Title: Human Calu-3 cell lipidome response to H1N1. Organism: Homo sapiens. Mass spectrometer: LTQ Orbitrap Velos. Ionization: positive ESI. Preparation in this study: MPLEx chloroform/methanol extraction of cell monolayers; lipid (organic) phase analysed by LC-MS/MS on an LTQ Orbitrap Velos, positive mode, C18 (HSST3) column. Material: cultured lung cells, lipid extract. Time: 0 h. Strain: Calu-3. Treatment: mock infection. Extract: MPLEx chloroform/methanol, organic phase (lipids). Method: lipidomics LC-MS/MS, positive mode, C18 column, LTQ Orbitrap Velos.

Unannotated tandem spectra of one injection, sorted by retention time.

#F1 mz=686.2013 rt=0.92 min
strong (>30%): 429.068 430.169 431.065
medium (5-30%): 341.069 342.049 355.041 356.111 357.077 579.332 667.900 668.607 669.522
weak (<5%): 343.012 371.202 447.168 491.176 601.735 623.366 626.574 642.404 644.788 653.216

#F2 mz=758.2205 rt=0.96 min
strong (>30%): 280.984 429.073 503.105
medium (5-30%): 221.131 299.070 341.009 355.077 415.014 577.029 698.815 740.016 740.943
weak (<5%): 239.084 647.757 670.467 671.336 691.737 697.713 713.876 716.718 721.381 741.718

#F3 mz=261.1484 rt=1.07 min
strong (>30%): 217.014 217.870 219.884 243.260
medium (5-30%): 155.118 194.165 201.106 203.082 205.169 218.945 220.875 225.190
weak (<5%): 121.135 143.055 147.099 148.995 174.059 189.141 195.961 198.832 215.896 233.155

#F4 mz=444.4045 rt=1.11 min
strong (>30%): 384.835 399.781 425.749 426.812
medium (5-30%): 122.960 221.051 268.262 309.958 324.990 356.112 364.053 364.809 379.924 381.033 381.909 383.857 386.120 398.825 400.731 402.705 403.866 407.845

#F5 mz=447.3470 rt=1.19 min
strong (>30%): 141.074 289.094 307.119 431.039
medium (5-30%): 148.931 288.130 406.690 428.865 429.959
weak (<5%): 155.124 223.105 343.114 355.079 362.970 386.928 387.977 399.939 402.888 405.802 431.690 435.946 438.381

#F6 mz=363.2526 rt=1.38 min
strong (>30%): 247.014
medium (5-30%): 99.045 148.997 265.097 321.833 344.899 345.960
weak (<5%): 162.905 166.942 223.252 233.042 245.931 251.262 304.868 317.243 319.001 319.844 322.800 326.899 346.947

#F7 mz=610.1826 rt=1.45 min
strong (>30%): 355.070
medium (5-30%): 149.045 221.084 239.095 281.051 285.009 299.062 400.985 415.036 418.993
weak (<5%): 104.901 167.055 225.043 266.999 344.977 370.361 373.079 429.723 458.378 482.082 489.054 548.171

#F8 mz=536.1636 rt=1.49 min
strong (>30%): 149.045 281.051 299.061 344.976 415.036
medium (5-30%): 167.056 221.084 223.064 326.965 341.018 359.028
weak (<5%): 147.065 225.043 239.094 280.721 283.033 347.739 355.067 416.307 462.489 476.874 503.108

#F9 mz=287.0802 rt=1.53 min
strong (>30%): 177.103
medium (5-30%): 269.270
weak (<5%): 177.948 216.188 223.089 224.968 227.074 231.198 243.236 245.828 257.084 259.863

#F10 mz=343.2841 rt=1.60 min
strong (>30%): 231.095 325.183
medium (5-30%): 100.994 113.148 118.976 213.046 225.075 240.212 243.128 269.163 282.996 302.010 302.933 307.357 326.032
weak (<5%): 143.100 171.090 195.083 255.096 284.008 299.292 311.246

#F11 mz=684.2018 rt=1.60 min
strong (>30%): 149.045 221.084 225.042 341.018 355.069 359.028 429.088
medium (5-30%): 167.054 223.062 239.094 281.051 285.009 295.105 299.060 400.984
weak (<5%): 95.861 183.147 206.959 261.712 500.730 505.596 651.697

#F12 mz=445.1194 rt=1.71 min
strong (>30%): 430.028
medium (5-30%): 404.881 427.901 428.990
weak (<5%): 267.832 272.092 342.049 361.234 369.784 374.433 383.998 385.996 387.033 387.763 401.660 403.734 408.713 418.994 430.934

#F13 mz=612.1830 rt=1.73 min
strong (>30%): 149.045 221.084 355.069 356.070 357.067
medium (5-30%): 102.037 129.047 150.044 171.065 174.054 222.084 223.081 281.052 285.008 286.008 287.008 299.060 301.064 346.973 402.985 417.035 420.991

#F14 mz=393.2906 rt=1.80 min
strong (>30%): 148.960 150.067 262.021 280.166 281.194 348.736 351.723 352.870 374.994 375.881
medium (5-30%): 113.073 114.106 151.015 166.969 223.924 260.977 263.125 279.155 334.913 337.114 349.802 357.111

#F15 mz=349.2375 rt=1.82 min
strong (>30%): 149.073 233.034 247.142 307.890 331.192
medium (5-30%): 85.057 99.136 243.182 249.199 251.260 251.861 265.142 277.274 289.344 290.096 300.942 303.723 305.114 308.740 313.253 332.019 332.832

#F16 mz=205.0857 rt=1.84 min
strong (>30%): 163.887 187.143
medium (5-30%): 99.118 147.036 148.973 161.939 163.088 165.087
weak (<5%): 187.963

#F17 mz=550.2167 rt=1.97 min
strong (>30%): 533.156
medium (5-30%): 221.072 295.147 369.231 443.079 531.971
weak (<5%): 355.026 386.235 421.306 442.221 488.725 489.861 490.725 497.540 505.806 506.832 507.934 508.761 509.742 515.373 517.134 544.179

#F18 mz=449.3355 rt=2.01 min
strong (>30%): 404.800 407.656 430.868 431.905 432.980
medium (5-30%): 100.083 109.116 141.165 142.009 273.162 289.257 308.059 320.816 339.654 343.017 350.192 378.140 391.112 392.387 405.928 408.737 417.361

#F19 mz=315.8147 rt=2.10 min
strong (>30%): 116.034 117.107 269.308 274.847 297.179 298.201
medium (5-30%): 133.171 163.193 185.115 187.028 193.241 198.159 216.081 220.212 227.245 259.204 260.152 271.196 273.022 273.901 279.248 299.174

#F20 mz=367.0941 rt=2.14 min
strong (>30%): 308.958 340.057
medium (5-30%): 175.050 233.243 321.226 325.931 349.165 350.296
weak (<5%): 117.036 121.038 246.769 251.149 270.966 279.321 291.173 296.060 304.941 306.877 318.849 322.275 324.913 332.089

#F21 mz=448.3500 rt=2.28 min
strong (>30%): 141.127 142.135 289.144 290.157 308.179 430.083 431.004 432.114
medium (5-30%): 99.126 109.066 288.233 307.243 363.013 369.443 373.912 387.987 388.894 402.764 406.782 407.713 411.954 413.022

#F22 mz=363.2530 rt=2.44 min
strong (>30%): 247.065
medium (5-30%): 99.057 148.945 265.101 345.169 346.076
weak (<5%): 245.007 302.889 304.874 321.153 321.952 322.774 335.960

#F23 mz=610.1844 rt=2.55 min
strong (>30%): 221.084 285.009 355.070
medium (5-30%): 149.045 239.095 281.050 299.061 344.975 400.984 415.036 418.993
weak (<5%): 98.855 112.958 133.063 167.055 225.044 266.998 326.966 449.477 468.988 591.718 594.437

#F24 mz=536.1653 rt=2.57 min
strong (>30%): 149.045 281.051 299.061 344.976
medium (5-30%): 147.066 167.055 221.084 223.063 225.042 239.094 326.965 341.015 359.028 415.036
weak (<5%): 109.065 180.999 193.048 212.940 260.053 264.904 283.028 376.853

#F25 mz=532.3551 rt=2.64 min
strong (>30%): 375.172 431.234 487.296
medium (5-30%): 532.354
weak (<5%): 319.109

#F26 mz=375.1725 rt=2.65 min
strong (>30%): 263.047 319.109
medium (5-30%): 375.172

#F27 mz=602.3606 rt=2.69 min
strong (>30%): 487.290
medium (5-30%): 414.241 431.315 551.368 567.417 570.203 584.344 585.451 602.353
weak (<5%): 375.200 415.145 432.293 467.198 488.312 513.112 539.374 543.562 546.409 571.302 572.370 592.148 593.866

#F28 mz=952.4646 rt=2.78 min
strong (>30%): 487.308 917.787 924.571 934.282 935.304
medium (5-30%): 454.463 488.502 603.649 692.490 708.469 710.511 767.649 785.426 853.692 865.752 892.581 894.491 909.450 916.955 929.334 931.091 948.508

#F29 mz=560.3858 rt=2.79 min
strong (>30%): 487.276 542.211 543.298
medium (5-30%): 291.172 417.309 431.079 497.424 502.272 504.116 505.059 515.234 516.683 525.287 544.092 555.995 560.379
weak (<5%): 285.182 427.369 483.046 501.375 505.853 551.354

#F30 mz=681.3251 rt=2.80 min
strong (>30%): 195.031 663.403
medium (5-30%): 362.361 369.447 397.367 415.170 436.094 437.696 450.484 493.098 495.526 583.453 600.022 618.379 621.535 637.395 651.009 662.528 664.101 665.146 669.022 672.607

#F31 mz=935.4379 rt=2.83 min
strong (>30%): 487.328 879.330 917.488 935.442
medium (5-30%): 375.124 393.197 431.274 711.537 730.130 823.510 880.410 890.559 891.629 903.379 906.226 909.234 911.323 916.790 920.498 921.379 926.222 927.434

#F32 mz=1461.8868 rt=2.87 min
strong (>30%): 1177.860 1417.794 1424.748 1443.995 1461.907
medium (5-30%): 616.104 790.843 979.487 1039.496 1064.652 1290.404 1310.244 1379.245 1392.686 1393.797 1396.013 1406.998 1435.251 1437.625 1442.763 1445.928 1460.213

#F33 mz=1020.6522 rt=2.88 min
strong (>30%): 94.051 375.156 533.081 534.081
medium (5-30%): 104.852 108.897 155.073 263.023 298.233 309.865 319.367 340.766 593.121 635.965 671.070 700.601 709.155 730.727 745.479 825.889

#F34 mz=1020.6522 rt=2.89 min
strong (>30%): 533.105 534.268 964.501 965.646 979.925 988.651 1001.646 1002.617 1003.468
medium (5-30%): 320.980 406.387 672.589 773.533 860.425 960.342 971.220 972.416 974.178 975.961 992.741 1004.342 1012.916

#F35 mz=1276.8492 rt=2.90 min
strong (>30%): 707.160 911.895 1231.812 1233.637 1253.533 1258.889
medium (5-30%): 605.445 756.744 775.308 908.974 928.465 992.555 1006.430 1102.674 1172.652 1214.333 1216.741 1237.455 1239.340 1259.556 1260.651 1262.548

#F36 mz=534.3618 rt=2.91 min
strong (>30%): 376.175 377.178 432.237 433.241 489.303
medium (5-30%): 375.174 488.296 534.360
weak (<5%): 182.873 245.020 263.043 318.094 320.117 321.116 333.192 359.133 374.816 381.091 391.276 393.431 431.227 529.717

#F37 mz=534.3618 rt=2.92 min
strong (>30%): 489.347
medium (5-30%): 432.285 433.278 488.485
weak (<5%): 431.308 487.527

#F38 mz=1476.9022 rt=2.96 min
strong (>30%): 866.437 1094.614 1371.719 1386.757 1402.267 1427.807 1445.635 1455.515 1459.106 1462.980
medium (5-30%): 391.680 471.518 985.758 990.541 1306.631 1413.660 1420.807 1423.219 1434.674 1437.640 1440.908 1472.566

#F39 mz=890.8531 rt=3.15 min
strong (>30%): 563.609 577.634 591.630 873.678
medium (5-30%): 338.235 366.344 418.748 549.544 589.488 590.677 603.553 605.664 617.718 619.583 645.689 769.850 827.668 828.431 831.755 833.778 859.491 872.688

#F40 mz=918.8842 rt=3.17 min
strong (>30%): 831.696 837.137
medium (5-30%): 469.352 517.718 581.278 617.451 711.450 755.161 768.914 771.263 784.547 834.800 835.438 851.625 852.547 856.866 880.669 895.174 896.237 900.677 902.390 911.111

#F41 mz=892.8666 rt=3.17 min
strong (>30%): 186.995 268.998
medium (5-30%): 104.992 171.021 253.024
weak (<5%): 238.255 351.000 634.873

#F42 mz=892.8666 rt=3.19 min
strong (>30%): 729.116 745.139 811.021
medium (5-30%): 581.303 600.224 646.917 729.951 761.203 821.229 826.390 861.065 875.570
weak (<5%): 499.106 515.039 552.123 580.293 642.834 644.538 694.537 728.061 825.053 885.401

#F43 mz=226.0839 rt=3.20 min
strong (>30%): 194.115
medium (5-30%): 144.061 160.034 167.154
weak (<5%): 91.055 95.086 106.885 126.127 144.103 151.084 163.148 172.106 175.837 180.174 191.058

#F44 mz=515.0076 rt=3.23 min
strong (>30%): 104.992 186.995 268.998

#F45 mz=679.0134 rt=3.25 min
strong (>30%): 514.997
medium (5-30%): 596.969 635.056
weak (<5%): 433.048 514.012 620.985 656.832

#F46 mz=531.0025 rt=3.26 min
strong (>30%): 226.988
medium (5-30%): 104.992 144.985 186.995 268.998
weak (<5%): 128.953 241.001 284.948 304.950 308.984 318.721 318.952 417.430 444.536 447.498

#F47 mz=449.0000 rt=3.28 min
strong (>30%): 404.960
medium (5-30%): 284.878 366.920 390.994 393.132
weak (<5%): 269.005 328.985 335.268 355.085 367.746 410.658 416.802 418.855 431.098 432.008 433.132 435.041

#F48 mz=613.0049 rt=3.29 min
strong (>30%): 358.055 531.172 568.967
medium (5-30%): 355.182 356.056 357.022 448.909 555.092 580.892
weak (<5%): 223.125 224.014 266.981 341.078 433.043 524.908 530.410 553.163 569.591 574.970 590.836 594.772 598.736

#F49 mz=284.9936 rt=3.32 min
strong (>30%): 240.930
medium (5-30%): 104.959 202.998 211.172 227.206 239.143 267.185 268.121
weak (<5%): 179.099 187.138 189.116 197.019 201.257 213.032 222.965 225.002 229.098 240.168 241.958 253.048 254.722 271.167

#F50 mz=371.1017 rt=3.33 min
strong (>30%): 285.009 355.070
medium (5-30%): 128.953 266.999 268.978
weak (<5%): 101.060 111.044 129.054 149.045 234.918 262.881 281.050 299.061 339.036

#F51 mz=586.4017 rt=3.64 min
strong (>30%): 487.272
medium (5-30%): 422.960 431.278 445.208 446.123 455.275 457.060 458.106 485.550 501.106 502.120 525.038 526.082 537.833 541.319 542.209 550.061 555.655 568.038 569.164 576.567 577.685

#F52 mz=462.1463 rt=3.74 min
strong (>30%): 445.116
medium (5-30%): 444.045 452.896
weak (<5%): 275.027 308.180 328.951 331.280 349.138 366.925 377.204 381.924 395.309 400.031 402.265 404.068 406.153 417.038 418.011 426.099 429.878 432.095 447.933

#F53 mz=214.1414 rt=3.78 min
strong (>30%): 157.996 196.123
medium (5-30%): 141.052 178.030 196.990
weak (<5%): 138.955 140.139 142.095 144.026 153.158 154.043 156.110 160.202 169.095 175.820 182.112 186.039 190.949

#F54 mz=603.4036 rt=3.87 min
strong (>30%): 545.342
medium (5-30%): 584.956 585.949
weak (<5%): 341.341 435.121 436.290 453.178 454.937 462.831 468.725 474.863 518.177 518.916 530.987 540.082 540.921 543.365 559.011 567.111 581.269 594.647 596.705

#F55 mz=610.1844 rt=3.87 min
strong (>30%): 355.069
medium (5-30%): 149.045 221.084 239.095 281.051 285.009 299.061 400.984 415.036 418.995
weak (<5%): 96.862 167.055 210.936 225.041 266.998 339.036 344.976 345.699 359.027 372.940 444.125 507.611

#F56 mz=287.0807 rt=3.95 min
strong (>30%): 177.021 269.105
medium (5-30%): 196.023 222.920 227.034 241.216 243.047 243.966 255.146 257.014 270.144
weak (<5%): 85.104 131.022 177.988 184.084 187.195 194.851 224.938 228.058 231.016 251.274 284.946

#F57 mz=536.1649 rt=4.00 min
strong (>30%): 149.045 281.051 299.061 344.976
medium (5-30%): 147.066 167.055 221.084 223.063 225.042 239.095 326.966 341.017 359.028 415.036
weak (<5%): 155.813 176.876 267.001 271.959 283.031 324.987 355.070 406.653

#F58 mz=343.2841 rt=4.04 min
strong (>30%): 119.028 231.073 243.134 325.109
medium (5-30%): 211.100 240.184 241.037 255.140 267.086 281.867 283.017 284.133 287.186 297.067 298.047 299.170 307.009 307.967 311.244 313.022 315.190 326.245

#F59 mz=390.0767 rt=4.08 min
strong (>30%): 390.076
medium (5-30%): 138.126 288.089 316.114 327.974 346.103 348.785 355.274 358.224 372.042 373.075
weak (<5%): 199.050 243.053 265.235 274.170 277.892 280.045 304.932 313.880 326.885 347.184 371.162

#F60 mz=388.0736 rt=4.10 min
strong (>30%): 325.954 369.849 371.100
medium (5-30%): 324.977 328.055 330.202 343.033 343.967 346.928 352.380 355.952 358.011 372.826 379.196
weak (<5%): 213.055 219.173 242.301 248.106 275.069 332.266 353.403 358.846

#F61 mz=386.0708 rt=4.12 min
strong (>30%): 344.945 367.693 368.351 369.228
medium (5-30%): 109.092 191.059 197.132 210.254 241.246 242.169 256.080 324.147 326.046 326.959 328.254 337.819 341.916 343.075 351.314 355.878 357.133 377.428

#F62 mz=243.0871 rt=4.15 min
strong (>30%): 199.098 225.129
medium (5-30%): 113.131 141.036 154.161 161.024 169.120 171.041 184.977 197.228 198.092 201.027 201.819 215.105 226.111
weak (<5%): 119.043 129.110 133.092 153.026 155.064 181.113 211.009

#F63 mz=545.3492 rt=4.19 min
strong (>30%): 526.989 528.007
medium (5-30%): 265.008 364.688 388.965 394.831 411.853 419.152 424.044 433.444 435.148 466.875 482.949 485.044 486.065 486.837 500.946 501.746 502.748 504.455 510.115 514.824
